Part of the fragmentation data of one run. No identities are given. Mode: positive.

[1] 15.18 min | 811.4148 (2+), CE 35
736.701   100; 680.159   48; 737.421   26; 788.239   18;
1165.518   16; 722.716   13; 1164.557   12; 680.955   11;
666.099   11; 1222.552   8

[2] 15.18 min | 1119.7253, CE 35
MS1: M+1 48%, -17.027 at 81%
1094.673   100; 1087.869   83; 1091.662   56; 657.672   51;
1096.798   43; 961.146   40

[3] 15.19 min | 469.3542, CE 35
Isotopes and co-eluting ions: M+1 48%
340.118   100; 420.855   54; 400.239   53; 433.917   52;
461.099   44; 389.134   42; 308.369   38; 456.838   33;
458.719   32; 413.445   31

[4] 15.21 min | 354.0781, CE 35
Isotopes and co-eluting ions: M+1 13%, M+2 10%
225.000   100; 207.955   12; 279.033   11; 177.061   7;
130.171   4; 336.077   2

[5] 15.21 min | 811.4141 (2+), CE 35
737.013   100; 736.318   69; 680.500   50; 679.810   33;
788.151   25; 1164.578   23; 722.709   20; 666.093   18;
1165.551   15; 793.193   11

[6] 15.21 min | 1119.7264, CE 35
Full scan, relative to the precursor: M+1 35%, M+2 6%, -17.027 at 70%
1091.397   100; 1102.118   76

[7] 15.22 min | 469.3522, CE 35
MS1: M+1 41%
451.066   100; 460.276   60; 383.122   39; 417.827   32;
391.357   24; 425.745   23; 420.420   21; 279.251   17;
286.202   17; 274.972   16

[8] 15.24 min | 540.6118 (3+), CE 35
409.089   100; 528.686   56; 736.355   50; 522.135   47;
707.421   43; 574.788   39; 350.205   34; 523.379   29;
166.067   29; 514.323   29

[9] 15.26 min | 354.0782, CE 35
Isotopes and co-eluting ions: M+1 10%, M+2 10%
225.141   100; 208.061   14; 279.123   12; 177.006   7;
130.072   3

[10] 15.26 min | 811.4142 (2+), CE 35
736.607   100; 680.090   50; 737.402   17; 1164.543   16;
788.625   11; 666.550   10; 680.993   10; 787.862   10;
1165.549   9; 723.072   9

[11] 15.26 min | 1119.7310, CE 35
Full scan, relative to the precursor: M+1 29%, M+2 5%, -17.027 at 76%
1057.104   100; 649.280   62; 876.707   47; 963.845   44;
650.201   43

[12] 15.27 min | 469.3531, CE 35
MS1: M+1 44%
460.198   100; 451.315   40; 340.180   36; 429.673   23;
351.233   20; 143.109   19; 441.855   16; 278.740   15;
277.893   15; 363.949   14

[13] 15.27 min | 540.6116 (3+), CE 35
409.147   100; 647.891   32; 510.493   28; 394.997   25;
165.999   23; 522.618   19; 736.848   18; 298.191   15;
379.129   14; 352.108   13

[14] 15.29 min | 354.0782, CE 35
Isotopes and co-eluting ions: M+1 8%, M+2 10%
225.046   100; 207.896   11; 279.065   9; 177.126   9;
130.127   3

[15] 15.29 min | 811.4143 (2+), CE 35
736.624   100; 680.517   32; 679.822   24; 737.538   15;
722.681   13; 1165.582   12; 1164.563   12; 666.139   11;
788.562   11; 787.896   10

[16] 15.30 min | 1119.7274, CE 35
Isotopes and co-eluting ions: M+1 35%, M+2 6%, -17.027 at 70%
1051.122   100; 777.066   85; 1100.792   64; 667.125   47;
1005.749   27; 483.129   27; 524.080   23

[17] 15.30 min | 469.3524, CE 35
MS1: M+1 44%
451.223   100; 404.703   80; 364.365   73; 411.709   60;
413.383   48; 340.113   41; 410.388   40; 246.134   39;
412.505   35; 329.101   35

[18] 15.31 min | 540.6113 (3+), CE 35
409.085   100; 736.439   64; 379.164   48; 613.293   44;
486.721   25; 522.163   24; 166.158   21; 391.160   18;
533.208   18; 253.038   17

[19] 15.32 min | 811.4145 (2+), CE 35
736.654   100; 680.153   49; 737.529   16; 788.172   15;
1164.513   14; 666.190   13; 1165.617   11; 722.657   11;
680.935   9; 793.989   5

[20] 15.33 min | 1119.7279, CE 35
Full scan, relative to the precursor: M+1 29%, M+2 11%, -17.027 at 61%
1101.768   100; 462.349   79; 425.200   61; 616.487   49;
691.916   18

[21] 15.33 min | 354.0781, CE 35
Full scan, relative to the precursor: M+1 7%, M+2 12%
224.998   100; 208.078   11; 279.003   10; 177.144   8;
130.128   4; 336.123   2

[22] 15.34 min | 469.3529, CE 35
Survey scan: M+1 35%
340.193   100; 457.221   71; 375.930   64; 424.140   64;
435.384   55; 394.264   52; 426.967   46; 406.473   42;
450.820   40; 233.993   32

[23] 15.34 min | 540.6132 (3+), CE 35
409.214   100; 509.590   77; 737.021   75; 379.151   61;
378.268   54; 512.050   44; 522.253   39; 317.925   34;
377.028   34; 488.601   31

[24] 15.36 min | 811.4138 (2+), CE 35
736.631   100; 680.147   41; 737.475   23; 788.193   19;
666.184   16; 1165.529   16; 722.747   14; 1164.484   13;
788.976   10; 681.014   9

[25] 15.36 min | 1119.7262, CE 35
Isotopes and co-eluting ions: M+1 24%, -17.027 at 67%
1087.726   100; 1077.998   42; 799.670   6

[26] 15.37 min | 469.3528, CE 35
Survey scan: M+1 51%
450.975   100; 364.076   51; 410.346   30; 340.202   27;
460.170   24; 279.255   23; 436.507   22; 409.739   19;
236.800   18; 395.284   15

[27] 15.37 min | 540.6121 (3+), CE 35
409.317   100; 378.331   66; 476.522   63; 379.018   55;
521.858   33; 523.016   30; 716.060   30; 435.203   29;
485.906   28; 809.563   27

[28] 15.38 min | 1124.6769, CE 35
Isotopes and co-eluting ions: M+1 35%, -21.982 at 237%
1066.629   100; 1065.663   59; 1106.657   23; 1105.668   12;
995.711   8; 994.592   4; 1096.646   4; 1038.553   4;
1067.488   3

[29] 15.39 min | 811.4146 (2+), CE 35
736.627   100; 680.137   46; 1164.553   15; 666.163   14;
788.692   13; 737.499   13; 1165.566   12; 722.382   8;
787.839   7; 681.078   7

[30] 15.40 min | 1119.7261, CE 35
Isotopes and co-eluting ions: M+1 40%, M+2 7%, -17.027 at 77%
684.229   100; 722.800   83; 1091.585   57; 352.910   31;
571.120   25; 1050.767   19

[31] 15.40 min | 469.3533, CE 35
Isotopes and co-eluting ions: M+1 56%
394.248   100; 417.684   84; 459.552   71; 452.171   69;
377.210   66; 450.821   64; 251.086   50; 424.404   48;
391.221   41; 339.662   40

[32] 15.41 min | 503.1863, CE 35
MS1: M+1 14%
324.105   100; 390.165   6; 230.213   3; 278.025   2

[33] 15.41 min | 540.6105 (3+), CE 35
736.237   100; 737.006   82; 409.287   13; 525.731   13;
379.191   11; 509.949   9; 752.548   8; 647.279   8;
582.903   8; 373.292   7

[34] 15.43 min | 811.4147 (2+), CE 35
736.705   100; 680.123   47; 737.549   21; 788.152   14;
1165.585   14; 722.626   14; 1164.593   12; 666.107   12;
680.895   9; 801.780   7

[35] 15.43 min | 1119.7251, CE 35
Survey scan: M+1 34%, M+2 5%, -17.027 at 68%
1074.929   100; 994.928   39; 957.678   33; 729.069   27;
895.547   24; 979.537   20; 1091.377   18; 878.760   10;
571.117   10

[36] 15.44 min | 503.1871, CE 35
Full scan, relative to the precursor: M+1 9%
324.108   100; 390.131   7; 230.156   3; 278.079   2

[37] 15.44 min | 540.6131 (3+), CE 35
522.778   100; 379.053   94; 497.582   75; 736.182   71;
787.856   69; 667.247   67; 481.395   48; 465.080   42;
743.913   40; 491.339   38

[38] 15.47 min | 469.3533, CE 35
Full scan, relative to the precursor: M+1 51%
450.894   100; 394.041   85; 422.989   51; 340.165   49;
455.875   46; 452.249   37; 380.685   34; 409.987   26;
286.185   26; 396.742   26

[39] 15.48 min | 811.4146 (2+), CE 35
736.596   100; 680.079   48; 788.146   19; 737.431   16;
1164.514   12; 722.674   12; 1165.532   11; 666.461   7;
680.950   7; 665.778   7

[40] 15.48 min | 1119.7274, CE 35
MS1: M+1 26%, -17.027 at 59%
484.441   100; 957.004   52; 1083.434   29; 1055.725   16

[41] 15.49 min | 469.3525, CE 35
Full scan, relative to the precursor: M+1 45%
451.188   100; 437.001   58; 340.093   50; 346.368   48;
431.439   42; 393.995   38; 428.113   36; 460.743   32;
451.989   32; 360.155   31

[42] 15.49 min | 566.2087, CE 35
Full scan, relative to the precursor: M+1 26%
538.442   100; 556.914   70; 548.307   65; 277.260   44;
517.069   42; 499.433   42; 393.997   41; 477.417   37;
549.592   35; 309.723   31

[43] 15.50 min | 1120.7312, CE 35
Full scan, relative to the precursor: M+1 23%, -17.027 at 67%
1103.711   100; 990.027   99; 1093.712   70; 964.760   29;
1010.654   25; 877.995   23; 890.241   23; 738.645   22;
1077.781   21; 778.216   21

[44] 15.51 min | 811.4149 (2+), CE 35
736.639   100; 679.903   30; 680.520   26; 788.163   18;
737.441   16; 1164.536   16; 666.103   12; 1165.581   11;
722.682   11; 793.575   10

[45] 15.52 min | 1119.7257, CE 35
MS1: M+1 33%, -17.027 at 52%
972.732   100; 509.130   20; 754.602   17; 878.908   17;
795.652   16; 666.834   13; 458.353   8

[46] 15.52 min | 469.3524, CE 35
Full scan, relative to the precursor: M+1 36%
394.254   100; 451.183   46; 387.668   45; 340.207   45;
459.838   26; 410.768   25; 382.728   25; 422.884   24;
375.746   22; 427.912   21

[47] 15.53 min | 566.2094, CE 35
474.376   100; 548.555   80; 557.847   30; 225.066   29;
484.945   28; 353.174   26; 538.271   25; 277.173   19;
522.258   19; 288.053   15

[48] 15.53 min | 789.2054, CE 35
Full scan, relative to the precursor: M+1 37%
627.060   100; 465.118   76; 303.036   62; 758.101   44;
715.174   29; 771.581   25; 694.684   17; 750.118   17;
656.465   16; 498.303   14

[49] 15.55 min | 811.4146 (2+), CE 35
736.699   100; 680.583   35; 737.468   28; 679.929   24;
788.289   18; 1165.614   13; 1164.560   13; 666.151   13;
723.148   12; 793.426   8

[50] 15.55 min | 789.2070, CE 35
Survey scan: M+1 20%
465.004   100; 626.766   67; 303.040   33; 695.098   30;
627.550   25; 625.346   17; 382.428   16; 514.522   11;
664.392   10; 573.221   10

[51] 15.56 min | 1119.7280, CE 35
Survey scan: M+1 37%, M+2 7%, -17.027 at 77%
509.798   100; 909.484   39; 1101.315   36; 1075.763   29;
887.955   28; 1004.521   12

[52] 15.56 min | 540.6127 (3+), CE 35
736.409   100; 905.272   10; 726.592   10; 495.017   9;
408.975   9; 505.513   9; 316.522   8; 665.836   8;
558.774   7; 449.240   7

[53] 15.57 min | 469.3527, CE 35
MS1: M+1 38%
451.056   100; 340.119   79; 417.906   33; 458.389   31;
410.447   21; 323.169   16; 434.470   16; 321.904   15;
394.173   14; 295.010   13

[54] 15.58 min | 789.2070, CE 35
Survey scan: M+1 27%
465.001   100; 627.065   45; 303.143   45; 680.494   21;
507.173   16; 737.044   16; 345.267   15; 626.103   15;
489.205   14; 758.388   14

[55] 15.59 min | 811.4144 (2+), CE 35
736.639   100; 680.167   51; 737.466   31; 788.330   21;
1164.532   14; 1165.571   11; 722.694   11; 681.028   10;
666.635   9; 1066.475   7

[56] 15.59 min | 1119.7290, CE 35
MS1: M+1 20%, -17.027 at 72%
1063.628   100; 1087.154   75; 987.532   70; 1091.862   48;
1083.124   23; 1101.171   14; 490.776   10

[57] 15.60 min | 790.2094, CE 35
465.027   100; 722.622   62; 773.165   53; 659.483   44;
615.298   38; 630.359   38; 765.292   36; 304.152   34;
346.199   33; 609.768   32

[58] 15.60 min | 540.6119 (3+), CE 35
736.382   100; 481.161   64; 497.989   39; 523.361   38;
429.921   30; 522.149   25; 505.738   24; 363.413   21;
253.776   20; 394.406   18

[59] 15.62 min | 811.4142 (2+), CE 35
736.400   100; 737.030   90; 680.110   77; 788.108   34;
1164.541   29; 666.053   20; 722.645   19; 1165.549   17;
1221.578   12; 680.863   11

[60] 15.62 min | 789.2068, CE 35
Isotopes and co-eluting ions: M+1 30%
464.987   100; 627.012   60; 709.985   49; 303.094   49;
737.260   38; 659.416   28; 345.236   24; 444.078   22;
670.616   20; 701.240   18

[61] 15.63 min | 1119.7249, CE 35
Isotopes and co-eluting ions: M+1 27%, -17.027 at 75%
610.380   100; 814.737   79; 852.476   35; 1090.520   33;
510.320   32; 1022.033   29; 643.527   28; 1009.804   16

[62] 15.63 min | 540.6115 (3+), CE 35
736.460   100; 379.237   94; 482.328   74; 519.493   62;
446.997   53; 466.200   46; 522.425   44; 499.195   43;
698.314   37; 461.071   33

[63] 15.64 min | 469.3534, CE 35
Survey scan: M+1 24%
340.072   100; 394.085   42; 436.278   23; 459.977   23;
388.749   22; 450.979   21; 179.095   20; 380.720   20;
425.104   18; 431.399   18

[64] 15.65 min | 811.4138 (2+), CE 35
736.994   100; 736.304   80; 680.548   48; 679.800   34;
788.166   27; 1164.551   25; 722.634   21; 1165.535   19;
666.155   16; 793.227   12

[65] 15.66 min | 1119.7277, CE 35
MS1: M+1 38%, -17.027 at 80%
1053.432   100; 739.310   64; 511.316   26

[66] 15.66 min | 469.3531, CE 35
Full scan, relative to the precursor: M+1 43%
340.258   100; 387.806   27; 179.067   26; 451.170   21;
308.219   20; 409.033   19; 195.131   19; 446.371   16;
341.017   16; 354.252   12

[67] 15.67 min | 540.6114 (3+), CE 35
736.922   100; 736.285   76; 491.529   50; 509.689   22;
525.726   20; 481.578   18; 482.668   14; 390.426   9;
480.524   7; 496.492   6

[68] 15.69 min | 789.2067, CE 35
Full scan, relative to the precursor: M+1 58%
770.792   100; 626.964   80; 666.142   38; 465.054   35;
345.229   35; 303.105   27; 391.145   26; 702.981   24;
313.324   23; 737.466   22

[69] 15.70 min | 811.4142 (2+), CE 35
736.675   100; 680.156   41; 737.496   24; 788.285   17;
666.225   14; 681.019   13; 1164.555   12; 1165.615   11;
722.734   10; 1222.567   7

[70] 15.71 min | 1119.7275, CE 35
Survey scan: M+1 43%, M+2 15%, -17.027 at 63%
854.883   100; 795.133   73; 627.420   62; 877.230   56;
1101.694   17; 342.295   12

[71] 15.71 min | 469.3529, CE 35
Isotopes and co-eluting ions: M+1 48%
340.063   100; 451.326   71; 393.984   38; 162.161   26;
396.868   18; 436.688   18; 439.720   15; 416.410   14;
417.919   12; 427.499   12

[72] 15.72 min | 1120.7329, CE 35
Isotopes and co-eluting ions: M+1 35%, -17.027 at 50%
1093.638   100; 990.016   87; 1010.377   66; 879.002   35;
651.447   33; 765.532   32; 570.388   31; 535.190   30;
545.275   23; 863.592   22

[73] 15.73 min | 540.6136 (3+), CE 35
736.540   100; 379.312   77; 638.524   48; 523.095   33;
379.916   31; 526.312   29; 446.064   28; 528.953   26;
332.385   24; 861.391   23

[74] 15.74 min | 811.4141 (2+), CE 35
736.717   100; 680.104   48; 737.463   24; 788.265   21;
1165.635   19; 680.928   16; 722.760   14; 666.189   13;
1164.556   11; 1222.606   8

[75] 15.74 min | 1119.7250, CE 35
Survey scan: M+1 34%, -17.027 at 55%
887.981   100; 879.004   55; 905.068   23

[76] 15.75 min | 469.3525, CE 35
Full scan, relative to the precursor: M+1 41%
340.182   100; 459.924   76; 303.188   43; 307.692   34;
451.431   34; 410.924   32; 162.135   31; 321.841   26;
393.889   25; 308.339   21

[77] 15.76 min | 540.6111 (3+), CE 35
736.611   100; 379.076   61; 376.828   41; 439.623   38;
491.211   34; 727.819   31; 235.430   27; 498.096   25;
522.101   23; 397.446   22

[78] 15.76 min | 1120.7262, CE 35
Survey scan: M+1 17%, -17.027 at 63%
989.949   100; 1093.478   84; 877.982   64; 1007.750   51;
1010.528   37; 879.415   36; 878.681   33; 1089.809   31;
654.274   27; 1056.794   26

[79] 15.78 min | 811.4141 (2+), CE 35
736.993   100; 736.352   91; 680.071   80; 788.081   30;
1164.522   26; 666.128   23; 722.669   21; 1165.595   18;
680.998   13; 801.874   13

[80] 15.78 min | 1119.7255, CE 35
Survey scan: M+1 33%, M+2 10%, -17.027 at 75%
855.603   100; 546.556   72; 828.752   42; 796.209   28

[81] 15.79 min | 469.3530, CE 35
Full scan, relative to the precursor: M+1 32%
340.169   100; 308.225   60; 451.231   33; 396.854   27;
337.202   25; 303.213   23; 410.362   19; 428.797   19;
338.965   17; 436.477   15

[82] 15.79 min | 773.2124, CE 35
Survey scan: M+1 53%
611.129   100; 449.078   21; 287.189   14; 610.523   7;
756.208   3; 635.214   2; 491.196   2

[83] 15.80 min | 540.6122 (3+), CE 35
736.264   100; 378.919   47; 253.214   46; 235.222   45;
523.174   43; 509.893   23; 680.150   22; 491.496   19;
487.743   16; 505.858   16

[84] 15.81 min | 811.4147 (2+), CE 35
736.999   100; 736.339   83; 680.141   77; 788.153   30;
722.673   23; 1164.557   22; 1165.596   21; 666.110   20;
793.555   15; 680.977   13

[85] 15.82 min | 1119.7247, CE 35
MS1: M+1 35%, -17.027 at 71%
855.469   100; 1030.930   43

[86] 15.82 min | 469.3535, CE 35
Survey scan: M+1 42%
308.195   100; 423.977   68; 391.203   36; 422.992   33;
366.204   30; 459.671   30; 418.406   27; 255.217   22;
377.374   20; 430.270   20

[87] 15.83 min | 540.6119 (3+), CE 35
253.272   100; 523.010   72; 736.421   53; 235.393   43;
483.190   32; 420.354   25; 494.788   19; 379.296   15;
376.435   14; 367.816   13

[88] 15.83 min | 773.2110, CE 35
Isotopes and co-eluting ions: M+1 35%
611.069   100; 449.008   23; 287.173   16; 653.333   8;
485.428   4; 754.235   4; 729.454   4; 704.087   4;
366.437   3; 476.145   3

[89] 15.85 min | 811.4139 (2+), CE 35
736.680   100; 680.173   51; 737.586   28; 788.397   22;
1165.528   19; 722.918   15; 680.992   12; 1164.488   11;
666.467   10; 794.142   7

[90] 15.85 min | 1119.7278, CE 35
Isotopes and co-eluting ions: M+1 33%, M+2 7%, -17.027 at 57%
1061.531   100; 871.315   63; 920.840   55

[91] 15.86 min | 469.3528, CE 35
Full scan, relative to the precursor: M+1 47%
451.514   100; 422.916   91; 308.072   73; 368.219   59;
431.112   56; 417.986   54; 357.172   52; 322.326   42;
408.945   41; 306.812   30

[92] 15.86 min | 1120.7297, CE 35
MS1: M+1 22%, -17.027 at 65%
1093.703   100; 1016.377   37; 879.742   31; 878.268   30;
1007.485   25; 989.896   25; 620.592   21; 835.487   20;
1101.884   18; 488.101   17

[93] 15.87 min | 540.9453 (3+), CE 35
736.686   100; 253.256   55; 235.217   44; 509.696   18;
523.133   15; 491.467   14; 736.083   11; 456.907   7;
528.968   7; 378.934   6

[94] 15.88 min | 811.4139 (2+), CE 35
736.732   100; 680.216   52; 737.469   32; 1165.622   21;
788.336   20; 722.701   15; 793.623   14; 680.893   13;
666.148   13; 1164.526   11

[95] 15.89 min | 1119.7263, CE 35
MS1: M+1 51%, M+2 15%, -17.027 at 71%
1101.210   100; 559.484   64; 701.434   39; 963.533   25

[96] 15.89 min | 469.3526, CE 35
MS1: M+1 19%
308.272   100; 451.305   92; 417.894   88; 423.005   68;
450.673   51; 408.797   47; 354.151   43; 231.020   41;
436.845   36; 323.283   30

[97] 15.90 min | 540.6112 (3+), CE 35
253.183   100; 235.240   70; 736.414   67; 525.492   38;
421.314   32; 523.215   32; 456.942   18; 465.113   15;
675.536   15; 367.964   13

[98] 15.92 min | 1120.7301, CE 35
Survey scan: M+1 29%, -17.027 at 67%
878.271   100; 990.031   79; 890.133   54; 1076.812   47;
519.966   42; 1093.696   32; 665.978   26; 860.153   24;
1022.672   23; 879.548   22

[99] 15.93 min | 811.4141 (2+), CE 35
736.705   100; 680.241   50; 737.440   28; 788.706   23;
681.016   17; 1165.579   15; 666.142   15; 1164.470   13;
722.709   12; 793.322   8

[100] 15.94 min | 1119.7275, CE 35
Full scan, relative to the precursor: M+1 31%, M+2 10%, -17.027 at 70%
393.156   100; 467.468   32; 1093.061   30

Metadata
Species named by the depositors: Brassica oleracea var. capitata
Acquired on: LTQ-FT (Thermo Fisher Scientific)
Run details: cultivar: Kinkei201gou; tissue: leaf; organism: Brassica oleracea var. capitata
Project: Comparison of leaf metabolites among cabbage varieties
